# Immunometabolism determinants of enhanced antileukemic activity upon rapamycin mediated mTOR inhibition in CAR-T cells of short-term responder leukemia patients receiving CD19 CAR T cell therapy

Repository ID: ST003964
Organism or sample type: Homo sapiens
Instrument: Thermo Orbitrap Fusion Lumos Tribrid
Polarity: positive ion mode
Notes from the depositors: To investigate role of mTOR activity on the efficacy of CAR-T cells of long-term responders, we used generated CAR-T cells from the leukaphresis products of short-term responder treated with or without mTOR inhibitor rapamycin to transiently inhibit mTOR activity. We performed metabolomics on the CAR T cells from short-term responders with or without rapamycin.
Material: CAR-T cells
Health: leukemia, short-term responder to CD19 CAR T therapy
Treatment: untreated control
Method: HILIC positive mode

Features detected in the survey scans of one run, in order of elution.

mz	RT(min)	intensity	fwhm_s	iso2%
271.014	0.06	1.2e6	6	-
228.196	0.06	7.6e5	11	-
276.196	0.06	4.9e5	3	-
126.022	0.06	4.8e5	1	-
228.232	0.06	4.2e5	8	-
163.133	0.06	4.0e5	4	-
187.225	0.06	3.9e5	57	-
336.326	0.06	3.8e5	3	-
167.090	0.06	3.7e5	3	-
106.086	0.06	3.4e5	58	-
88.076	0.06	2.3e5	34	-
80.131	0.06	2.2e5	3	-
183.102	0.06	2.0e5	6	-
169.086	0.06	2.0e5	10	-
354.337	0.06	1.8e5	5	-
356.070	0.06	1.8e5	6	-
89.060	0.06	1.7e5	6	-
250.179	0.06	1.6e5	8	-
172.133	0.06	1.5e5	13	-
178.287	0.06	1.4e5	3	-
125.060	0.06	1.3e5	9	-
173.078	0.06	1.3e5	16	-
114.055	0.06	1.3e5	3	-
147.076	0.06	1.3e5	4	-
310.236	0.06	1.3e5	5	-
239.128	0.06	1.2e5	4	-
117.102	0.06	1.2e5	15	-
260.149	0.06	1.2e5	3	-
105.070	0.06	1.2e5	42	-
329.158	0.06	1.1e5	17	-
322.078	0.06	1.1e5	11	-
100.076	0.07	8.5e5	3	-
207.124	0.07	4.9e5	57	-
114.091	0.07	3.6e5	13	-
232.998	0.07	3.5e5	57	-
330.264	0.07	2.5e5	56	-
149.060	0.07	2.2e5	3	-
158.154	0.07	1.9e5	16	-
137.096	0.07	1.8e5	55	-
209.117	0.07	1.7e5	4	-
